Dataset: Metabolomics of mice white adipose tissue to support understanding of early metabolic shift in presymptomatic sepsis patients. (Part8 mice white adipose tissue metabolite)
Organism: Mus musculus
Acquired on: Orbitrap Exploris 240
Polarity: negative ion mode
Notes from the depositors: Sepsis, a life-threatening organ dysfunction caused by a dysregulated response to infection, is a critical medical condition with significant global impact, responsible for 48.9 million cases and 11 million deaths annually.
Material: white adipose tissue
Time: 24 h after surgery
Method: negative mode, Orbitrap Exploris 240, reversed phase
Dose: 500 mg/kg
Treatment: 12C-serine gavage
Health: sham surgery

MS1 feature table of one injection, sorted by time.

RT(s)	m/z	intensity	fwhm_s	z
586	333.864	3.2e4	12	-
586	128.871	2.7e4	8	-
586	105.017	2.6e4	7	-
587	223.901	1.1e5	10	-
587	102.934	7.4e4	9	-
587	748.723	3.0e4	7	-
588	462.878	7.9e4	12	-
588	193.997	2.8e4	4	-
588	342.854	4.9e4	71	-
588	263.866	4.3e4	55	-
588	147.947	3.6e4	17	-
589	355.849	3.6e4	13	-
589	328.891	2.9e4	5	-
590	228.897	2.7e4	12	-
590	341.804	2.7e4	5	-
590	617.768	4.7e4	29	-
590	126.874	4.3e4	69	-
590	353.213	3.7e4	3	-
590	147.942	3.4e4	9	-
590	488.779	3.0e4	5	-
591	121.905	7.5e4	8	-
591	284.878	3.8e4	6	-
591	522.777	3.5e4	11	-
591	344.864	2.7e4	6	-
592	219.951	9.6e4	13	-
592	102.934	7.7e4	7	-
592	299.824	3.8e4	9	-
592	678.797	3.8e4	12	-
592	557.871	3.5e4	3	-
592	117.000	3.5e4	15	-
592	538.801	3.4e4	18	-
592	256.921	3.3e4	12	-
592	223.901	1.2e5	7	-
592	237.873	4.6e4	78	-
592	594.838	4.0e4	36	-
592	274.960	3.8e4	28	-
592	159.009	3.5e4	11	-
592	327.906	3.4e4	7	-
592	582.881	3.4e4	18	-
592	176.949	3.4e4	30	-
592	552.777	3.2e4	7	-
592	240.856	2.7e4	7	-
592	367.877	2.7e4	7	-
592	557.813	2.6e4	4	-
593	507.876	4.5e4	13	-
593	130.984	3.8e4	24	-
593	517.779	3.2e4	40	-
593	173.876	3.1e4	10	-
593	290.890	2.9e4	9	-
593	466.796	2.9e4	9	-
594	305.870	3.5e4	45	-
594	417.849	3.4e4	13	-
594	320.834	3.4e4	3	-
594	347.841	3.1e4	9	-
594	165.844	3.0e4	8	-
594	119.033	2.7e4	7	-
594	666.841	2.6e4	9	-
594	285.853	4.5e4	17	-
594	535.807	3.4e4	11	-
594	179.903	3.2e4	10	-
594	553.876	2.6e4	7	-
595	483.792	2.8e4	3	-
596	541.824	4.7e4	59	-
596	324.908	3.3e4	4	-
596	306.908	3.2e4	7	-
596	344.864	3.4e4	5	-
597	384.874	3.8e4	28	-
597	204.974	3.6e4	4	-
597	464.164	3.3e4	13	-
597	598.780	2.7e4	5	-
597	260.902	2.6e4	6	-
598	294.880	4.6e4	122	-
598	209.919	3.9e4	12	-
598	89.941	3.3e4	5	-
598	722.793	3.3e4	5	-
598	673.742	4.1e4	47	-
598	414.851	3.1e4	8	-
598	306.859	3.0e4	9	-
598	100.953	2.8e4	16	-
599	219.951	9.6e4	7	-
599	766.695	4.5e4	43	-
599	218.952	3.9e4	39	-
599	330.899	3.3e4	36	-
599	251.915	3.1e4	11	-
599	463.891	2.7e4	3	-
600	619.016	4.6e4	3	-
600	530.792	4.5e4	15	-
600	488.778	3.7e4	3	-
600	591.762	3.1e4	5	-
600	790.695	3.0e4	7	-
600	114.949	2.6e4	4	-
600	206.855	5.1e4	217	-
600	489.825	4.8e4	157	-
600	468.816	4.7e4	98	-
600	104.929	4.1e4	39	-
600	451.808	3.8e4	26	-
600	305.910	3.3e4	5	-
600	208.977	2.6e4	3	-
601	223.901	1.1e5	8	-
601	165.844	4.7e4	26	-
